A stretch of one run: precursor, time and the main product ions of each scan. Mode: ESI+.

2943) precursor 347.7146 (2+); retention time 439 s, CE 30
high [>50%] at m/z 87.0441, 89.0597.
mid [10-50%] at m/z 73.0287, 133.0857, 177.1121.
low [<10%] at m/z 73.0651, 80.0546, 83.0492, 88.0475, 102.0674, 103.0388, 113.0593, 131.0700, 155.0987, 175.0960, 221.1381.

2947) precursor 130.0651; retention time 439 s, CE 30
high [>50%] at m/z 69.0992, 69.1024, 97.4263.
mid [10-50%] at m/z 70.3150.

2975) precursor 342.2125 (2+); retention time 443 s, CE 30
high [>50%] at m/z 87.0441, 89.0597, 133.0860, 316.1810.
mid [10-50%] at m/z 59.0498, 73.0285, 103.0388, 103.0754, 130.0654, 175.0968, 177.1123, 221.1385, 316.6822, 325.1853, 325.2215.
low [<10%] at m/z 63.8781, 70.0655, 70.6022, 80.0549, 81.6123, 92.1750, 107.0708, 112.4832, 117.0543, 121.5362, 129.0547, 131.0705, 134.5865, 138.2995, 147.0650, 158.5763, 197.1089, 280.3564, 327.2441, 351.5539, 563.9138.

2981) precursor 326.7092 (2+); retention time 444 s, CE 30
high [>50%] at m/z 89.0597, 133.0858.
mid [10-50%] at m/z 73.0288, 80.0547, 102.0675, 177.1120.
low [<10%] at m/z 58.0419, 87.0441, 90.0629, 98.9841, 124.0806, 146.0937, 155.0989, 164.1042, 199.1251, 221.1382, 318.1959, 459.2793, 503.3059.

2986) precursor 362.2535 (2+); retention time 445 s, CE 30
high [>50%] at m/z 83.0493.
mid [10-50%] at m/z 158.1175, 565.4049.
low [<10%] at m/z 69.2575, 72.0813, 84.0527, 87.0440, 89.0598, 98.0962, 115.0751, 116.0705, 116.1068, 127.0752, 390.2840, 408.2952, 566.4069.

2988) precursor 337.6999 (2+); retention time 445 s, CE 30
high [>50%] at m/z 89.0597.
mid [10-50%] at m/z 68.3001, 87.0442, 97.4241, 124.0756, 133.0858, 144.0768, 166.0900, 177.1119, 188.1033, 210.1164, 214.1070, 232.1296, 329.1878, 437.2339, 481.2609, 525.2893, 569.3135.
low [<10%] at m/z 67.0160, 76.8659, 86.0601, 101.0596, 107.0702, 130.0865, 175.0959, 186.6021, 196.0958, 203.1860, 221.1391, 283.1742, 482.2658, 526.2932, 526.3726, 570.3176, 645.0258, 657.3671.

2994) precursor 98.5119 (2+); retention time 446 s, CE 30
high [>50%] at m/z 81.0700.
mid [10-50%] at m/z 55.0548, 70.0656, 72.9374, 79.0546, 87.0042, 96.0092, 113.9636, 131.9746.
low [<10%] at m/z 52.1443, 54.7234, 56.0502, 57.9354, 63.6853, 68.5647, 69.0342, 72.7738, 75.0682, 88.0046, 91.7408, 96.8270, 97.0094, 98.5121, 108.9583, 113.6232, 115.9635, 116.9716, 126.1485, 130.6139, 138.5742, 157.3394.

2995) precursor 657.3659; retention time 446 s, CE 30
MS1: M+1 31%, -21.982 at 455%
high [>50%] at m/z 657.3660.
low [<10%] at m/z 70.0654, 73.0370, 73.0411, 86.0601, 98.0597, 243.0485, 308.8512, 316.3015, 530.9103, 588.0668.

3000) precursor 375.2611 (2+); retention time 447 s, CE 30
high [>50%] at m/z 83.0492.
mid [10-50%] at m/z 116.1068, 158.1174, 375.2611, 591.4206.
low [<10%] at m/z 72.0812, 84.0525, 98.0963, 115.0752, 116.0705, 127.0751, 592.4231.

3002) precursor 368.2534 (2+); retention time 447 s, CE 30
high [>50%] at m/z 83.0493.
mid [10-50%] at m/z 144.1020, 577.4057.
low [<10%] at m/z 84.0526, 84.0808, 87.0441, 89.0597, 102.0550, 115.0752, 116.1069, 127.0753, 158.1174, 368.2532, 434.3105, 578.4077.

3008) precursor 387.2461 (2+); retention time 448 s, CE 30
high [>50%] at m/z 87.0442, 89.0598.
mid [10-50%] at m/z 67.7979, 73.0289, 133.0860, 177.1121, 369.7276.
low [<10%] at m/z 59.0498, 67.8021, 80.0548, 88.0475, 90.0627, 97.4252, 102.0676, 131.0703, 175.0965, 199.1253, 221.1378, 228.6446, 243.1519, 298.1670, 361.2169, 370.2268, 520.3351.

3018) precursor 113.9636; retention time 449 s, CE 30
high [>50%] at m/z 68.2459.
mid [10-50%] at m/z 55.5911, 59.1557, 75.4239, 82.0179, 83.1693, 97.4206, 97.4264.

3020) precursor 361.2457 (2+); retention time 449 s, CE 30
high [>50%] at m/z 83.0494.
mid [10-50%] at m/z 87.0441, 89.0598, 133.0860, 144.1021, 420.2955, 563.3885.
low [<10%] at m/z 55.0550, 58.0658, 73.0288, 80.0548, 84.0529, 84.0812, 102.0549, 115.0756, 127.0756, 130.0653, 177.1127, 184.0428, 564.3930.

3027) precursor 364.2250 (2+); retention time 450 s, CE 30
high [>50%] at m/z 87.0440, 89.0597, 103.0389, 133.0855.
mid [10-50%] at m/z 59.0497, 73.0289, 97.4219, 97.4288, 102.0674, 103.0752, 131.0698, 177.1120, 221.1380, 243.1509, 338.1927, 347.1984.
low [<10%] at m/z 53.7698, 86.8963, 109.0573, 110.0726, 128.8508, 129.0549, 175.0968, 250.1418, 330.5253, 346.7079, 425.1952, 636.0386.

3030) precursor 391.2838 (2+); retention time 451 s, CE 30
high [>50%] at m/z 149.0233.
mid [10-50%] at m/z 57.0705, 71.0860, 83.0493, 167.0338.
low [<10%] at m/z 116.1068, 150.0267, 158.1175, 279.1596, 623.4477.

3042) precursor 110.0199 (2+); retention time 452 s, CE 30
high [>50%] at m/z 68.5131.
mid [10-50%] at m/z 79.7197, 94.9075, 97.4235, 98.2545, 101.4457, 129.2918, 149.0373, 152.3237, 153.4317.

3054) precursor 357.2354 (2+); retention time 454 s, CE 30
high [>50%] at m/z 89.0597, 133.0858, 340.2091.
mid [10-50%] at m/z 73.0288, 80.0547, 102.0675, 177.1121, 199.1251, 221.1383, 340.7110.
low [<10%] at m/z 58.0419, 87.0442, 90.0630, 124.0806, 134.0892, 155.0990, 243.1516, 348.7221, 459.2798, 503.3058.

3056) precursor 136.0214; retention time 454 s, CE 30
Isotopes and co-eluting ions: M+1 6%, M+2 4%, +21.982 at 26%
high [>50%] at m/z 97.4246, 136.0212.
mid [10-50%] at m/z 56.7284, 61.9897, 73.1847, 86.2355, 119.1654.

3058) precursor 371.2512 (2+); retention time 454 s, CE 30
high [>50%] at m/z 89.0597.
mid [10-50%] at m/z 87.0442, 129.0544, 133.0858, 147.0651, 177.1123.
low [<10%] at m/z 56.0603, 59.0499, 73.0289, 73.0474, 80.0546, 86.0965, 91.0573, 101.0597, 103.0393, 111.0440, 116.0704, 118.9740, 181.3307, 192.9438, 199.1251, 221.1380, 242.5314, 243.1504, 268.9768, 285.0090, 325.1835, 355.0691, 424.4474, 478.1841, 679.4092, 696.4373, 701.5624.

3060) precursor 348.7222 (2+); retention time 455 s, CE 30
high [>50%] at m/z 89.0598, 133.0859.
mid [10-50%] at m/z 73.0289, 80.0547, 102.0675, 177.1121, 199.1252, 221.1385.
low [<10%] at m/z 58.0419, 87.0442, 90.0629, 124.0806, 155.0990, 243.1514, 340.2094, 340.7111, 459.2802, 503.3064.

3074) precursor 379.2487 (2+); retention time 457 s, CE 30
high [>50%] at m/z 89.0597, 133.0858.
mid [10-50%] at m/z 68.0976, 73.0288, 80.0546, 87.0440, 97.4254, 102.0674, 177.1120, 221.1384, 340.2102, 362.2221, 362.7247.
low [<10%] at m/z 58.0418, 60.1043, 84.0810, 96.8457, 124.0809, 124.4608, 155.0988, 194.2190, 199.1249, 199.8277, 243.1520, 265.1629, 280.6461, 318.1973, 334.7322, 340.7109, 396.4715, 503.3029, 547.3325, 710.5750.

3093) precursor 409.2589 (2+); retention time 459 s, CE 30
high [>50%] at m/z 87.0441, 89.0597.
mid [10-50%] at m/z 73.0288, 133.0858, 177.1122, 391.7404.
low [<10%] at m/z 59.0498, 68.1432, 68.1473, 80.0547, 88.0476, 97.4239, 102.0674, 113.0599, 124.0803, 131.0701, 155.0988, 175.0962, 221.1382, 228.6435, 229.6515, 243.1513, 392.2411.

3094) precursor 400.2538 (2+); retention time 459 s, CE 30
high [>50%] at m/z 87.0441.
mid [10-50%] at m/z 89.0597, 101.0595, 133.0857, 383.2270.
low [<10%] at m/z 59.0498, 73.0288, 103.0389, 131.0704, 177.1121, 219.1222, 382.7195, 400.2541.

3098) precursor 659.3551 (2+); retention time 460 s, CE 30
high [>50%] at m/z 229.1549, 659.3565.
mid [10-50%] at m/z 129.1022, 157.0608, 175.0714, 226.1549, 228.0981, 333.1401, 493.2894, 985.5695, 1089.5565, 1090.5599.
low [<10%] at m/z 120.0809, 129.0659, 131.0819, 147.0764, 157.0970, 159.0764, 171.1125, 181.0967, 185.0919, 230.1582, 246.1086, 268.1293, 307.2138, 315.1300, 325.2241, 376.2236, 472.2920, 493.7875, 592.3398, 650.3534, 650.8517, 700.4404, 757.4234, 986.5755.

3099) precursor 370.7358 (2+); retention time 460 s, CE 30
high [>50%] at m/z 89.0598, 133.0859.
mid [10-50%] at m/z 73.0288, 87.0442, 101.0596, 177.1123, 221.1387, 362.2222.
low [<10%] at m/z 58.0420, 80.0547, 102.0678, 103.0387, 111.0439, 124.0804, 129.0542, 131.0704, 147.0650, 155.0988, 199.1252, 243.1515, 345.1844, 353.6962, 362.7233, 503.3070, 547.3312.

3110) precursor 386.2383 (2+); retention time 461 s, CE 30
high [>50%] at m/z 87.0440, 89.0598, 133.0858.
mid [10-50%] at m/z 59.0497, 67.8169, 67.8210, 73.0288, 80.0547, 97.4265, 103.0389, 103.0753, 177.1122, 243.1510, 360.2058, 369.2509.
low [<10%] at m/z 96.0555, 102.0674, 109.0572, 117.0908, 131.0701, 147.0646, 147.1016, 175.0965, 180.1017, 195.1227, 221.1384, 229.6524, 261.1334, 265.1639, 266.0658, 360.7086, 368.7181, 369.2115, 370.2534, 377.7252, 772.3942.

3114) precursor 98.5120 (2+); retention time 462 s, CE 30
high [>50%] at m/z 81.0701.
mid [10-50%] at m/z 55.0550, 57.9354, 68.4688, 70.0657, 72.9377, 79.0543, 87.0041, 90.9480, 96.0092, 97.0095, 113.9638, 116.9722, 131.9746.
low [<10%] at m/z 52.4096, 56.0502, 57.0343, 72.6861, 88.0045, 98.5118, 115.9640, 160.0111, 184.2940.

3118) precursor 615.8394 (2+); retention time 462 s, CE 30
high [>50%] at m/z 229.1547, 615.8394.
mid [10-50%] at m/z 120.0809, 129.1024, 131.0812, 159.0765, 185.0920, 226.1552, 246.1076, 493.2903, 493.7913, 536.8043, 537.3069, 606.8334, 1002.5286.
low [<10%] at m/z 157.0968, 171.1127, 181.0969, 199.1076, 201.0873, 227.1593, 229.1312, 230.1572, 268.1298, 313.1872, 376.2220, 403.2371, 472.2912, 527.8000, 550.2938, 607.3351, 700.4369, 757.4177, 985.5627, 986.5739, 1003.5180.

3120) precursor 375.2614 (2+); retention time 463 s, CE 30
high [>50%] at m/z 83.0493.
mid [10-50%] at m/z 116.1069, 158.1175, 375.2613, 591.4209.
low [<10%] at m/z 72.0812, 84.0526, 98.0964, 115.0753, 116.0706, 127.0753, 592.4232.

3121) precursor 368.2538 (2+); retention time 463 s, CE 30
high [>50%] at m/z 83.0493.
mid [10-50%] at m/z 158.1175, 368.2539, 577.4053.
low [<10%] at m/z 72.0812, 84.0525, 87.0441, 89.0596, 98.0963, 115.0753, 116.0706, 116.1068, 127.0752, 144.1017, 434.3115, 578.4083.

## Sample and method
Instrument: Thermo Scientific Q Exactive Plus
